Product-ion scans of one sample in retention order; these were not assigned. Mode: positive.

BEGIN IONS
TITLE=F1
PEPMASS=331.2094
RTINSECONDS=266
331.2087 100
329.1934 12
END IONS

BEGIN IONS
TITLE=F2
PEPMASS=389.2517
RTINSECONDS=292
389.2512 100
387.2366 60
370.8900 5
364.9053 5
328.8880 5
END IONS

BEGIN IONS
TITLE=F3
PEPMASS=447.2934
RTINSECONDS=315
447.2908 98
445.2775 100
392.8345 6
332.8736 5
END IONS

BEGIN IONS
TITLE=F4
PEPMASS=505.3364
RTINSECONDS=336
505.3354 97
503.3200 100
329.8844 5
END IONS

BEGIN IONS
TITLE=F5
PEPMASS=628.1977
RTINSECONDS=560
429.0876 11
373.0908 5
372.1029 5
371.1013 24
360.0257 6
359.0320 21
357.0670 19
356.0713 33
355.0705 100
341.0165 7
301.0599 6
300.0641 11
299.0616 42
297.0831 8
287.0055 5
286.0083 8
285.0095 27
282.0493 5
281.0502 18
268.0025 6
266.9999 14
225.0440 17
224.0642 11
223.0629 55
207.0308 8
167.0555 4
149.0455 9
73.0475 9
END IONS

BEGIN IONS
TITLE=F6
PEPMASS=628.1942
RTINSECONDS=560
429.0901 10
373.0918 5
372.1025 7
371.0989 28
360.0287 7
359.0276 18
357.0685 22
356.0688 38
355.0694 100
341.0189 16
301.0579 5
300.0633 10
299.0612 56
297.0822 8
287.0038 6
286.0096 13
285.0092 42
282.0491 9
281.0503 22
267.9979 5
266.9999 24
225.0436 25
224.0650 13
223.0632 59
207.0320 7
167.0560 6
149.0439 9
73.0479 16
END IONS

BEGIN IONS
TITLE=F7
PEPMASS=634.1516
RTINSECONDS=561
634.1479 100
632.4363 5
631.4161 7
431.0852 8
430.0854 6
375.0965 7
373.0996 6
372.1028 7
360.0226 6
359.0674 7
358.0668 25
357.0699 14
356.0697 10
355.0724 5
301.0564 9
300.0627 7
299.0636 8
287.0106 8
286.0138 10
282.0564 5
281.0505 6
226.9504 10
225.0577 17
223.0667 6
END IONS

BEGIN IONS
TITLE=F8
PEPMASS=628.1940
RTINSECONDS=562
429.0901 11
373.0935 8
371.1012 22
360.0299 5
359.0278 20
357.0683 13
356.0720 29
355.0686 100
341.0149 12
301.0597 5
300.0612 5
299.0622 42
297.0825 14
287.0071 4
286.0065 6
285.0098 26
282.0533 5
281.0504 21
268.9991 4
268.0015 4
266.9970 14
226.0426 6
225.0438 18
224.0650 21
223.0632 53
149.0435 6
147.0663 4
73.0480 11
END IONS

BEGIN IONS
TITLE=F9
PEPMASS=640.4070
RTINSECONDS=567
640.4077 100
617.9050 7
617.4067 8
87.0439 16
END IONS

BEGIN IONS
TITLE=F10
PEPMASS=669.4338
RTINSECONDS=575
669.4288 100
646.4277 11
203.1256 8
87.0448 18
END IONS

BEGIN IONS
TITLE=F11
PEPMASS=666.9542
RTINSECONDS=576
646.4354 32
485.7417 27
203.1300 36
87.0447 100
END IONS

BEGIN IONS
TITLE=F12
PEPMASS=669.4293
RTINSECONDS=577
669.4349 100
647.9272 3
646.9417 5
646.4343 10
203.1288 4
87.0447 19
END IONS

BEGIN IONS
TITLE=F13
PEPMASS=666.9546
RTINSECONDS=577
261.1704 21
233.1810 21
203.1268 29
87.0441 100
END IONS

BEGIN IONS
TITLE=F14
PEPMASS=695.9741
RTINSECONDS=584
675.9442 60
203.1287 26
145.0860 26
117.0908 54
87.0454 100
END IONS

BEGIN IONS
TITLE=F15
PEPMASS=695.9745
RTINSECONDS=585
676.4501 38
422.8195 32
203.1291 31
87.0443 100
END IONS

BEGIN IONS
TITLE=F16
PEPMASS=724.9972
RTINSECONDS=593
704.9817 17
226.9582 21
203.1296 30
175.1331 20
145.0852 20
117.0900 21
87.0449 100
END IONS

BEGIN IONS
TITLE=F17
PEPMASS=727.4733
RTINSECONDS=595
727.4739 100
725.4830 4
725.1603 3
724.8133 6
704.4487 4
649.4069 2
319.2137 2
261.1692 2
203.1264 3
87.0441 17
END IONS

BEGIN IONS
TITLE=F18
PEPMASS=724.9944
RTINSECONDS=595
705.4902 21
704.9723 16
704.4794 16
319.2084 16
261.1699 18
203.1265 23
145.0788 14
87.0436 100
END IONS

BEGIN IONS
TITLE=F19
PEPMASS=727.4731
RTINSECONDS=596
727.4742 100
725.8314 3
725.4873 7
725.1414 5
724.8074 4
705.4767 5
704.9830 6
475.3024 3
424.8312 3
203.1275 5
200.1221 4
87.0450 11
END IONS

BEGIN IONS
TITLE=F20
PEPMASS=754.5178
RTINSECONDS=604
733.4836 18
642.6882 16
319.2152 14
203.1277 24
115.0748 16
87.0445 100
END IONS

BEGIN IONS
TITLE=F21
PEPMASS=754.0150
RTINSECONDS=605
733.9949 23
733.4995 21
649.4174 13
203.1285 24
200.1229 23
145.0879 12
88.0487 14
87.0441 100
END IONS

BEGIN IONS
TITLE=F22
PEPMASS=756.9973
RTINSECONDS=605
756.9946 100
733.4984 3
203.1287 6
87.0450 17
END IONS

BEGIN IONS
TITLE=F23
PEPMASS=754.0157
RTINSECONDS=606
733.4911 29
233.1716 11
203.1251 33
87.0441 100
END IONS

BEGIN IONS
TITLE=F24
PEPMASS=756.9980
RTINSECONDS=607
756.9948 100
733.4914 5
203.1281 4
200.1258 3
87.0449 18
END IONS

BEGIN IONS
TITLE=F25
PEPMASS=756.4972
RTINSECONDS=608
756.4936 100
733.9941 3
733.4944 3
591.3789 3
229.1432 3
203.1265 4
200.1242 4
117.0928 3
87.0447 17
END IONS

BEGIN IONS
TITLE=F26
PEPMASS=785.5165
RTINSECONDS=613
785.5184 100
765.5020 3
233.1763 3
203.1287 7
184.8889 4
145.0855 4
87.0449 32
END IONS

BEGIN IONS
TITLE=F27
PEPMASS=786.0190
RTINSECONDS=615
786.0163 100
783.5249 3
783.0358 2
762.5085 3
284.8099 4
203.1260 4
200.1162 2
145.0850 3
117.0926 2
87.0449 16
END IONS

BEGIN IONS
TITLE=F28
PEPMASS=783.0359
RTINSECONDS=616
781.1923 41
779.5021 24
261.1712 25
200.1200 43
87.0437 100
END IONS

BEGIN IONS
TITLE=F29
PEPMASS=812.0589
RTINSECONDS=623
203.1276 26
200.1223 12
175.1315 14
117.0896 10
87.0451 100
END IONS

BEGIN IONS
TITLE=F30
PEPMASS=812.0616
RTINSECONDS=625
812.0656 12
417.2406 16
319.2051 13
261.1710 24
203.1271 34
200.1228 20
145.0872 13
87.0454 100
END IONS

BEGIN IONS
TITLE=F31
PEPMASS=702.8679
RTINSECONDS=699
699.4543 10
430.9107 7
362.9261 13
294.9384 5
265.9600 5
226.9517 100
158.9652 23
90.9767 10
END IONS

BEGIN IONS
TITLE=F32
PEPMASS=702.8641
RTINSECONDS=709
362.9285 12
298.9680 3
294.9378 6
226.9511 100
162.9971 4
158.9639 16
90.9775 8
END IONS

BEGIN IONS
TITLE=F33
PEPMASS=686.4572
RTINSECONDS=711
686.4536 100
243.9407 8
226.9546 16
158.9632 14
107.9674 6
END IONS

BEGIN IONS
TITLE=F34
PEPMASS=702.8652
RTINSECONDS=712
699.4549 8
430.9121 6
362.9277 11
294.9393 8
227.9541 3
226.9513 100
158.9651 35
90.9780 15
END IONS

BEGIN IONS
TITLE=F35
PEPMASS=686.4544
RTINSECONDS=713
686.4559 100
684.9522 3
683.4466 4
670.7706 4
568.3646 4
226.9511 15
158.9664 10
90.9778 4
87.0449 9
END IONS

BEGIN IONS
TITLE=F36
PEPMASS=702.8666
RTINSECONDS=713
700.7933 4
699.4659 7
430.9128 7
362.9281 13
298.9775 4
294.9401 7
227.9555 4
226.9517 100
162.9975 7
158.9636 26
90.9767 12
END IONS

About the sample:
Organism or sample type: Mus musculus
Instrument: maXis
Study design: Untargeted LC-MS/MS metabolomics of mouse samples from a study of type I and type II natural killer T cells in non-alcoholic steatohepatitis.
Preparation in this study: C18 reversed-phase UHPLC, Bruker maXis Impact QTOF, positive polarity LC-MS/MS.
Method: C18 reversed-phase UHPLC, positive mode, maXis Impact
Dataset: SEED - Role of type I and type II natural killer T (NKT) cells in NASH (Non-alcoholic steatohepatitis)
